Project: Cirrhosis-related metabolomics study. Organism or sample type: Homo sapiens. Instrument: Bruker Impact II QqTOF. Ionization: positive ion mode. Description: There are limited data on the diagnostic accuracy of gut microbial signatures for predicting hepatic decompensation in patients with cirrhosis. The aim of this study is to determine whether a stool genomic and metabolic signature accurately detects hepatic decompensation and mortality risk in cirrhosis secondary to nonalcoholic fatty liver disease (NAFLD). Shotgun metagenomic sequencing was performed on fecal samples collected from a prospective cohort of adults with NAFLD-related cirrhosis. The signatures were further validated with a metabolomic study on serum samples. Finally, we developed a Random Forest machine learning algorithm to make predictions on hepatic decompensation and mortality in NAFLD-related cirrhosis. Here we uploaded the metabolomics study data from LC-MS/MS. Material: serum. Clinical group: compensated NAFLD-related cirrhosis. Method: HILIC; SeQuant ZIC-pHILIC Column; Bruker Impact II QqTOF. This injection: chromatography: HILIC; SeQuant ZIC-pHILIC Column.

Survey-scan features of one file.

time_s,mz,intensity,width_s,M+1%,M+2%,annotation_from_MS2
346,480.308,4.7e3,21,-,-,
346,512.335,4.1e3,21,36,-,
349,930.584,6.4e3,64,56,-,
349,906.583,6.4e3,62,60,-,
352,932.599,4.9e3,64,53,-,
352,954.583,3.1e3,58,62,-,
355,393.241,7.0e3,89,-,-,C19H38O6P+
355,646.417,3.5e3,18,38,-,
355,934.615,3.0e3,64,56,-,
358,452.278,7.2e3,84,-,-,C21H43NO7P+
361,511.359,3.4e3,90,-,-,
366,428.278,6.3e3,84,-,-,
372,411.251,6.4e3,86,26,-,
377,417.242,3.2e3,83,-,-,
380,476.278,3.4e3,86,-,-,
380,417.239,3.2e3,45,-,-,
382,437.266,3.9e3,89,-,-,
387,120.065,4.9e3,19,-,-,
390,435.251,7.4e3,89,32,-,
390,510.391,2.8e3,98,-,-,
393,482.361,1.3e4,92,35,-,
393,508.377,8.7e3,92,-,-,
393,459.251,3.6e3,83,-,-,
401,240.102,5.5e3,16,-,-,
412,518.323,3.2e3,60,38,-,
415,181.052,6.4e3,12,-,-,
418,201.086,6.2e3,19,-,-,
421,113.034,7.8e3,11,-,-,
426,137.045,7.6e4,12,7,-,
429,121.072,2.1e4,12,4,-,
430,471.284,7.1e3,17,29,-,
430,495.284,5.4e3,17,44,-,
430,497.299,3.5e3,17,29,-,
438,247.144,7.2e3,21,19,-,C14H19N2O2+
438,153.039,6.7e3,12,-,-,
447,452.278,5.2e3,70,-,-,
451,428.278,4.4e3,90,-,-,
462,130.049,1.9e5,16,5,1,C5H8NO3+
462,84.045,1.1e4,19,7,-,
462,259.093,8.0e3,14,-,-,C10H15N2O6+
462,178.085,7.1e3,14,14,-,
462,152.031,6.6e3,16,-,-,
465,158.116,1.7e4,17,10,-,
471,114.055,4.4e3,14,-,-,
471,328.139,3.4e3,29,19,-,C15H22NO7+
479,144.101,1.5e5,15,8,-,C7H14NO2+
479,130.086,4.3e3,15,-,-,
485,187.070,8.4e4,17,9,2,C7H11N2O4+
485,373.136,1.7e4,15,17,-,C14H21N4O8+
485,261.181,6.4e3,12,-,-,C12H25N2O4+
485,76.039,3.6e3,15,-,-,
485,621.316,2.9e3,17,-,-,
488,182.101,1.4e4,14,10,-,
488,613.419,3.0e3,14,-,-,
491,118.086,1.3e6,17,6,-,
491,235.165,1.5e5,14,11,2,C10H23N2O4+
494,245.076,4.3e3,14,-,-,
499,258.108,1.3e4,15,13,-,
502,130.086,3.7e4,15,7,-,C6H12NO2+
502,84.081,3.5e3,15,-,-,
519,138.054,9.6e4,12,8,-,C7H8NO2+
522,153.074,3.1e3,15,-,-,
524,134.026,7.2e3,12,-,-,
525,104.071,2.9e4,9,7,-,
528,156.075,3.4e3,12,-,-,
531,168.068,3.3e3,21,-,-,
534,162.111,5.7e3,9,-,-,
534,576.329,3.2e3,12,34,-,
534,600.330,2.9e3,12,-,-,
537,166.085,1.2e6,15,9,1,C9H11NO2 [M+H]+
537,120.080,6.6e5,15,8,-,C8H10N+
537,149.059,2.9e4,15,10,-,
537,131.048,1.5e4,15,9,-,
537,103.055,1.5e4,15,12,-,
537,229.154,6.0e3,18,16,-,
537,107.049,5.8e3,15,-,-,
543,116.070,2.0e6,15,9,1,C5H10NO2+
543,70.065,1.6e5,12,4,-,
543,212.094,6.9e4,33,10,5,C7H18NO4S+
543,231.133,2.4e4,12,11,-,C10H19N2O4+
543,327.159,1.6e4,15,16,7,
543,138.052,9.4e3,12,-,-,
543,550.314,4.3e3,15,33,-,
543,526.313,4.0e3,18,35,-,
552,148.096,1.4e4,15,-,-,C6H14NO3+
554,86.097,7.5e5,24,5,-,
554,150.057,2.7e5,12,6,4,
554,133.031,6.9e4,12,7,4,
554,104.053,5.1e4,12,6,4,
554,132.115,4.1e4,18,-,-,
554,136.041,6.4e3,12,-,-,
554,102.055,5.0e3,15,-,-,
554,542.345,3.2e3,24,37,-,
557,132.101,1.5e6,24,7,1,
557,130.085,1.3e5,12,7,3,
557,119.016,2.1e4,12,-,-,
557,86.108,1.3e4,15,-,-,
557,312.166,8.6e3,18,-,-,
557,500.215,3.9e3,15,-,-,
557,84.081,2.9e3,12,-,-,
560,189.122,1.9e4,12,-,-,
560,760.583,6.4e3,42,58,16,
560,453.223,3.8e3,15,-,-,
560,782.569,3.7e3,33,58,-,
563,223.092,3.3e4,12,-,-,C7H15N2O6+
563,209.091,1.5e4,15,-,-,C10H12N2O3 [M+H]+
563,758.570,1.2e4,42,44,-,C42H81NO8P+
563,703.575,1.2e4,36,48,12,
563,192.064,5.0e3,15,-,-,
563,784.584,4.4e3,33,44,-,
563,701.560,3.2e3,36,51,-,
566,175.107,4.3e4,12,-,-,
566,786.599,5.7e3,30,48,-,
566,294.155,3.8e3,21,-,-,
569,118.086,1.2e6,12,5,-,C5H12NO2+
569,72.081,4.6e5,12,4,-,
569,258.110,9.5e4,12,10,-,
569,186.112,2.2e4,9,-,-,
569,585.272,1.1e4,12,-,-,
569,146.080,4.5e3,18,-,-,
569,134.081,4.2e3,12,-,-,
569,370.294,2.9e3,9,-,-,
572,182.080,7.6e5,9,9,-,C9H11NO3 [M+H]+
572,205.096,5.0e5,9,11,-,
572,114.066,4.8e5,9,-,-,
572,188.070,3.3e5,9,-,-,
572,165.053,1.8e5,9,-,-,
572,136.075,1.4e5,9,-,-,C8H10NO+
572,246.206,1.3e5,9,-,-,
572,123.043,3.2e4,9,-,-,
572,146.059,1.3e4,12,-,-,
572,145.049,1.0e4,15,-,-,
572,129.102,4.3e3,12,-,-,
572,241.155,3.0e3,9,-,-,
572,127.038,3.0e3,15,-,-,
575,198.096,8.8e4,15,7,1,
575,180.086,3.8e4,15,7,-,
575,163.059,1.7e4,15,-,-,
575,162.075,4.8e3,12,-,-,
575,85.029,4.2e3,15,-,-,
578,132.076,7.5e4,14,5,-,
581,104.107,1.4e6,11,7,-,
586,129.065,4.8e4,10,-,-,
586,383.116,1.1e4,13,11,-,
586,227.089,6.9e3,10,-,-,
586,152.037,3.6e3,13,-,-,
589,90.055,2.8e5,12,4,-,
589,166.052,4.1e4,12,-,-,
589,180.086,2.8e4,15,-,-,
589,203.052,2.5e4,12,7,-,
589,205.106,2.5e4,9,-,-,
589,270.118,1.3e4,9,-,-,
589,187.096,8.6e3,12,-,-,
589,145.048,7.8e3,15,-,-,
589,169.085,5.7e3,12,-,-,
589,74.024,3.9e3,12,-,-,
589,151.074,3.2e3,12,-,-,
589,123.080,3.0e3,12,-,-,
589,149.025,2.8e3,12,-,-,
592,116.070,5.0e3,21,-,-,
592,146.091,2.9e3,12,-,-,
595,169.034,4.2e4,12,7,-,
595,134.080,6.5e3,12,-,-,
598,120.065,1.7e5,12,5,1,C4H10NO3+
598,102.055,2.6e4,15,-,-,
601,168.076,2.8e4,15,9,-,
601,74.060,2.4e4,15,-,-,
604,142.046,9.0e3,12,-,-,
613,147.075,1.9e5,15,6,-,
613,130.049,1.3e5,15,5,-,
613,84.044,7.5e3,15,-,-,
613,101.071,6.8e3,15,-,-,
616,118.061,1.8e4,12,-,-,
619,76.039,6.5e4,9,-,-,
619,713.067,1.9e4,18,20,77,
619,711.070,1.6e4,18,26,-,
619,212.095,1.2e4,18,10,7,C7H18NO4S+
619,607.061,1.1e4,15,45,48,
619,294.155,1.1e4,35,17,-,
619,605.065,1.1e4,15,-,-,
619,660.063,9.1e3,18,-,-,
619,606.063,8.4e3,15,-,-,
619,185.080,8.3e3,15,-,-,
619,717.061,8.2e3,18,12,44,
619,709.073,8.0e3,18,23,-,
619,658.066,7.9e3,18,13,-,
619,662.061,6.6e3,18,9,46,
619,203.091,5.7e3,12,-,-,C9H15O5+
619,603.066,5.1e3,18,-,-,
619,793.571,4.6e3,15,-,-,
619,604.066,4.6e3,15,-,-,
619,792.573,4.3e3,18,-,-,
619,794.567,4.2e3,12,74,45,
619,499.057,3.9e3,18,-,-,
619,179.039,3.7e3,18,-,-,
619,497.060,3.3e3,18,-,-,
619,791.574,3.2e3,15,-,-,
619,116.070,3.1e3,35,-,-,
619,113.107,3.1e3,15,-,-,
619,552.061,3.0e3,15,58,86,
